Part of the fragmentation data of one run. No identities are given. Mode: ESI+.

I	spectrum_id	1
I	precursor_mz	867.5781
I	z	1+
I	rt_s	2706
#            m/z          height %
1            93.9258      6
2            144.1882     5
3            179.8105     7
4            184.0721     100
5            185.0754     18
6            186.0775     9
7            206.0291     7
8            289.7637     6
9            467.3267     8
10           500.2617     8
11           589.7870     8
12           599.1178     7
13           604.5347     12
14           796.1390     6

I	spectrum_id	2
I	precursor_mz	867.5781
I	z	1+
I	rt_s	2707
#            m/z          height %
1            594.5167     5
2            603.6022     16
3            604.6031     100
4            607.4785     5
5            682.1136     18
6            682.7213     58
7            726.6381     7
8            766.1262     6
9            767.5599     4
10           768.6250     4
11           769.8146     7
12           775.6364     5
13           780.6486     5
14           782.4414     5
15           786.8425     4
16           804.1073     4
17           804.8805     4
18           808.7230     8
19           809.6476     18
20           832.4950     4
21           849.6609     19
22           850.6460     8

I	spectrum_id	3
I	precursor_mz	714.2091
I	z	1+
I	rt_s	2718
#            m/z          height %
1            184.1174     7
2            267.0311     4
3            355.0897     56
4            355.8626     3
5            371.0972     100
6            372.2200     3
7            373.1747     5
8            447.1200     3
9            531.6099     8
10           572.7146     2
11           573.6965     3
12           615.6116     2
13           616.6432     3
14           633.5177     2
15           653.6237     3
16           655.4548     66
17           668.8997     4
18           669.6589     3
19           695.6144     4
20           696.5378     12

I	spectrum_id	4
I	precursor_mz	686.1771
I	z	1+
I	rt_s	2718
#            m/z          height %
1            100.1126     6
2            149.0438     15
3            184.0723     21
4            219.1742     8
5            221.0847     9
6            223.0629     16
7            225.0420     16
8            227.0373     5
9            281.0490     19
10           285.0076     28
11           299.0608     17
12           301.0579     6
13           341.0190     13
14           342.0188     6
15           343.0156     11
16           355.0679     100
17           357.0663     18
18           359.0274     23
19           360.0230     11
20           361.0234     19
21           429.0877     10
22           432.7625     5

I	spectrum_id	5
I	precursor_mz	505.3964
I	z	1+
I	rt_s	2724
#            m/z          height %
1            205.2124     7
2            281.1270     14
3            282.1308     9
4            283.1582     13
5            301.2669     6
6            347.2322     8
7            360.2522     9
8            363.2257     7
9            417.1210     7
10           433.3851     10
11           442.4178     6
12           444.3812     11
13           445.4116     21
14           447.3131     16
15           458.7776     8
16           460.3629     90
17           461.3549     8
18           469.5570     14
19           486.8289     10
20           487.5431     100
21           488.3398     22
22           497.3479     11

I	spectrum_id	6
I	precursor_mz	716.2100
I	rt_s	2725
#            m/z          height %
1            184.0137     100
2            185.0375     3
3            355.0294     8
4            356.0730     8
5            357.1332     11
6            371.0618     16
7            372.1930     5
8            373.1193     17
9            429.0848     7
10           445.2353     4
11           478.4760     2
12           547.5232     13
13           655.5499     2
14           656.5004     6
15           657.4597     5
16           667.1698     6
17           671.5287     2
18           681.2195     4
19           697.5354     4
20           698.5548     8
21           699.4720     3

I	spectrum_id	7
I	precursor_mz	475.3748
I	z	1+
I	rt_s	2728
#            m/z          height %
1            85.1150      24
2            97.1309      4
3            99.0729      48
4            113.0867     31
5            141.1026     82
6            148.9597     11
7            155.0973     42
8            167.0749     6
9            169.1118     43
10           289.0795     100
11           303.0701     76
12           307.1618     54
13           317.2328     59
14           321.2098     29
15           335.2143     44
16           339.4113     10
17           412.3425     4
18           417.3967     4
19           419.2528     16
20           430.1506     6
21           457.3891     16
22           458.3958     4

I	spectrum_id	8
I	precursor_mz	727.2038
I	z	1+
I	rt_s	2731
#            m/z          height %
1            183.9611     10
2            339.2185     5
3            398.3994     7
4            399.3598     3
5            543.5485     6
6            544.5159     4
7            547.5532     3
8            548.4408     5
9            561.5007     4
10           562.4180     2
11           629.5942     3
12           663.5975     2
13           664.5472     3
14           667.5023     39
15           668.5266     19
16           681.5131     60
17           682.5078     100
18           709.6128     6

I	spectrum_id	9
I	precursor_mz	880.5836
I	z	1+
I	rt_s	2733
#            m/z          height %
1            183.9262     17
2            352.2998     2
3            575.6556     3
4            617.6559     2
5            623.4839     4
6            636.5275     2
7            695.6486     9
8            708.4128     2
9            775.7367     3
10           781.9359     2
11           793.5188     100
12           794.5592     7
13           799.8650     4
14           816.5483     2
15           817.8368     2
16           820.5396     8
17           821.6288     9
18           822.6331     3
19           835.7378     3
20           862.7006     13
21           863.9180     4

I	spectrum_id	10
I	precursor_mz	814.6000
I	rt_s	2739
#            m/z          height %
1            184.0513     4
2            627.5747     7
3            628.6140     11
4            629.5885     100
5            630.2471     3
6            631.3430     3
7            642.6691     2
8            673.6150     4
9            755.4689     13
10           756.5803     5
11           796.7384     2

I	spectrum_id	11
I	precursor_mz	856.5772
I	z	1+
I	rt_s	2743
#            m/z          height %
1            184.0332     100
2            570.4828     3
3            671.5948     40
4            769.5627     29
5            838.6385     3

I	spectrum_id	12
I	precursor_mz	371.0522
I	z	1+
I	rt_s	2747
#            m/z          height %
1            128.9903     8
2            147.0335     8
3            194.9780     24
4            241.0769     9
5            259.1600     24
6            268.8152     6
7            294.9903     11
8            310.9945     11
9            325.2763     3
10           328.9830     78
11           329.8779     2
12           352.2462     4
13           353.0927     21
14           355.0939     100

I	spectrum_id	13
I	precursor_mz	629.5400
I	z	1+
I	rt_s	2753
#            m/z          height %
1            203.1124     3
2            204.1255     3
3            269.1782     3
4            270.1676     6
5            271.2288     4
6            341.2737     55
7            342.2599     100
8            343.2796     57
9            344.2177     2
10           345.3677     2
11           347.3145     2
12           396.2949     2
13           611.5942     3

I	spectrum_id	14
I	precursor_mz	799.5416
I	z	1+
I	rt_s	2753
#            m/z          height %
1            95.0851      9
2            104.1089     3
3            109.1009     4
4            120.9656     10
5            121.1017     6
6            124.9987     6
7            176.9919     6
8            184.0722     96
9            185.0766     7
10           194.0188     3
11           195.0016     100
12           196.0051     15
13           197.0069     13
14           222.0118     11
15           287.2347     6
16           341.3036     11
17           461.4379     3
18           521.8500     3
19           545.8441     3
20           597.7213     3
21           643.6179     3
22           774.0129     3

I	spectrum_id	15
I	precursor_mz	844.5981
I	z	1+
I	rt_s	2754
#            m/z          height %
1            95.0850      2
2            184.0723     16
3            198.9730     10
4            252.2673     12
5            264.2673     100
6            282.2778     11
7            341.3033     16
8            490.4970     2
9            502.4951     5
10           504.5114     5
11           520.5060     9
12           627.5312     17

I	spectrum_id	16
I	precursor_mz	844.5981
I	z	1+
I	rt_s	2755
#            m/z          height %
1            264.2285     14
2            341.2842     2
3            502.5605     17
4            504.5262     4
5            520.5444     17
6            627.5879     100
7            628.2823     4
8            659.6564     6
9            785.4657     2

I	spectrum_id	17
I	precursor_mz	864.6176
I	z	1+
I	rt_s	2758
#            m/z          height %
1            183.9297     12
2            520.6007     12
3            521.5134     16
4            522.6014     15
5            538.7217     4
6            539.6150     5
7            540.5945     11
8            568.3505     5
9            603.6420     4
10           648.6294     4
11           657.6667     4
12           679.6133     83
13           752.6108     6
14           777.6366     4
15           779.6201     31
16           783.7771     4
17           801.0576     10
18           805.5596     9
19           806.6404     22
20           828.7166     4
21           846.6815     100
22           847.5850     4

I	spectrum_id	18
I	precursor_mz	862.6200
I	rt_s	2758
#            m/z          height %
1            104.1060     5
2            120.9653     9
3            124.9076     6
4            159.9168     5
5            184.0720     100
6            207.9965     82
7            235.9531     5
8            252.8172     5
9            264.2689     8
10           353.2466     6
11           498.1293     7
12           582.2857     7
13           602.2019     5
14           655.5566     21
15           677.5431     42
16           740.8981     6
17           751.1836     5
18           802.5220     8
19           803.5021     9

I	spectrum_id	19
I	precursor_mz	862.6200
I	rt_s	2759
#            m/z          height %
1            520.5627     39
2            538.5316     10
3            655.6937     2
4            677.5894     20
5            682.6403     3
6            700.5984     3
7            775.5323     4
8            802.6962     2
9            844.6816     100

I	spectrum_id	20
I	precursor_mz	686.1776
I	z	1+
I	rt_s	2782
#            m/z          height %
1            149.0442     5
2            184.0723     5
3            221.0821     2
4            223.0621     53
5            225.0414     17
6            266.9978     3
7            281.0494     39
8            285.0081     22
9            297.0800     5
10           299.0599     52
11           341.0158     9
12           355.0677     100
13           359.0262     15
14           360.0259     2
15           361.0217     4
16           371.1006     3
17           429.0860     16

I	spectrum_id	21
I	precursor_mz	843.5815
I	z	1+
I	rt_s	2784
#            m/z          height %
1            183.0722     5
2            184.0721     100
3            185.0759     15
4            186.0768     7
5            193.0361     63
6            198.9728     19
7            221.0673     38
8            221.2797     5
9            255.0464     5
10           269.2442     5
11           408.6655     5
12           415.4088     6
13           530.7437     5
14           559.1710     5
15           559.2396     4
16           587.3853     5
17           628.4965     5
18           663.7043     5
19           688.5347     5

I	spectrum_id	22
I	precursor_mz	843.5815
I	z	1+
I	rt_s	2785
#            m/z          height %
1            184.0486     27
2            185.9258     5
3            193.0394     10
4            199.0648     13
5            483.3464     5
6            518.5080     12
7            519.3690     13
8            537.5591     5
9            583.6233     34
10           599.6388     6
11           603.4442     6
12           651.5994     73
13           656.8901     15
14           658.0272     14
15           658.7537     100
16           783.7415     23
17           784.6937     20
18           785.5242     6
19           797.6257     7
20           799.6327     6
21           808.6316     5
22           825.5927     72

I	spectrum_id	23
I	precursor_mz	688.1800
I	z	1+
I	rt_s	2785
#            m/z          height %
1            184.0720     62
2            223.0621     95
3            224.0635     18
4            225.0419     100
5            226.0412     26
6            227.0366     32
7            281.0490     85
8            282.0494     26
9            283.0463     53
10           285.0076     72
11           286.0074     21
12           287.0048     39
13           299.0601     90
14           300.0599     48
15           301.0571     68
16           343.0136     17
17           355.0668     62
18           356.0681     26
19           357.0658     68
20           359.0269     21
21           360.0273     18
22           361.0230     34

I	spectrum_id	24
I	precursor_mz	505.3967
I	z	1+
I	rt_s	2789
#            m/z          height %
1            281.0313     8
2            283.0147     11
3            311.0724     10
4            331.4008     6
5            341.2656     9
6            413.3132     6
7            415.1502     9
8            424.4268     7
9            441.4018     7
10           442.3599     10
11           445.5241     17
12           447.3315     13
13           459.5553     18
14           460.3549     68
15           461.4742     9
16           469.5729     7
17           470.6932     10
18           486.6701     16
19           487.5565     100
20           488.3585     17
21           489.2122     12
22           496.9681     14

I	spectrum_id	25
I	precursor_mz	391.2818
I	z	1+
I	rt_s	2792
#            m/z          height %
1            113.0854     30
2            148.9516     90
3            166.9603     20
4            261.1999     16
5            279.1017     100
6            346.2622     3
7            373.2879     7

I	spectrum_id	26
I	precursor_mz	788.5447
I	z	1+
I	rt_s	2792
#            m/z          height %
1            91.0539      3
2            93.0695      4
3            95.0852      6
4            105.0693     3
5            107.0850     3
6            109.1007     4
7            117.0693     3
8            119.0850     4
9            121.1006     3
10           123.1161     3
11           124.9991     3
12           131.0848     3
13           133.1004     3
14           135.1161     2
15           145.1005     2
16           147.1158     2
17           184.0722     100
18           263.2353     3
19           337.2718     3
20           361.2720     3
21           603.5306     24
22           647.4988     29

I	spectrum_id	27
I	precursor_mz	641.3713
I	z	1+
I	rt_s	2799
#            m/z          height %
1            169.0862     6
2            194.9751     100
3            273.2808     7
4            283.2638     11
5            341.3274     7
6            343.3008     6
7            355.3016     69
8            456.3888     25
9            467.4474     7
10           509.4282     9
11           543.4822     8
12           553.4519     8
13           560.3102     11
14           563.5917     8
15           577.6629     12
16           578.4476     23
17           581.6399     7
18           583.4761     16
19           595.7086     8
20           596.5916     14
21           623.6511     48
22           624.4380     19

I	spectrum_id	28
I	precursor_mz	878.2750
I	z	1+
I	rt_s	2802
#            m/z          height %
1            146.9814     8
2            184.0722     100
3            210.1894     6
4            230.0052     6
5            285.0083     15
6            305.9797     7
7            309.2964     5
8            341.0074     7
9            350.2231     7
10           351.8812     7
11           355.0673     34
12           359.0303     12
13           446.9369     6
14           461.5437     6
15           469.2868     6
16           682.8304     6
17           695.2947     6
18           695.4901     15
19           785.2477     6
20           799.5735     5

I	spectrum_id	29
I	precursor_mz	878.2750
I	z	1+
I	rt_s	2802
#            m/z          height %
1            207.0098     2
2            267.0519     8
3            281.0110     22
4            297.1242     3
5            340.9787     13
6            355.0603     100
7            355.8872     3
8            371.0669     30
9            429.0605     26
10           445.1405     27
11           503.1364     29
12           519.1311     10
13           577.1105     14
14           593.2079     4
15           695.6337     2
16           791.5659     2
17           799.1495     3
18           813.7169     3
19           815.1575     45
20           818.5901     2
21           819.6521     15
22           860.7429     2

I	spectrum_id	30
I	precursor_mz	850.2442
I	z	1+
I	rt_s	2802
#            m/z          height %
1            120.9658     15
2            184.0720     100
3            222.0122     59
4            222.2372     4
5            223.0169     10
6            224.0156     5
7            355.0677     9
8            555.3465     4
9            585.2216     4
10           595.3925     4
11           650.5128     7
12           651.5125     4
13           687.0133     4
14           749.2405     4

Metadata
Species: Mus musculus
MS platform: LTQ Orbitrap Velos
Method: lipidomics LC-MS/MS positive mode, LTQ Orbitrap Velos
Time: 7 days
Material: lung
Project: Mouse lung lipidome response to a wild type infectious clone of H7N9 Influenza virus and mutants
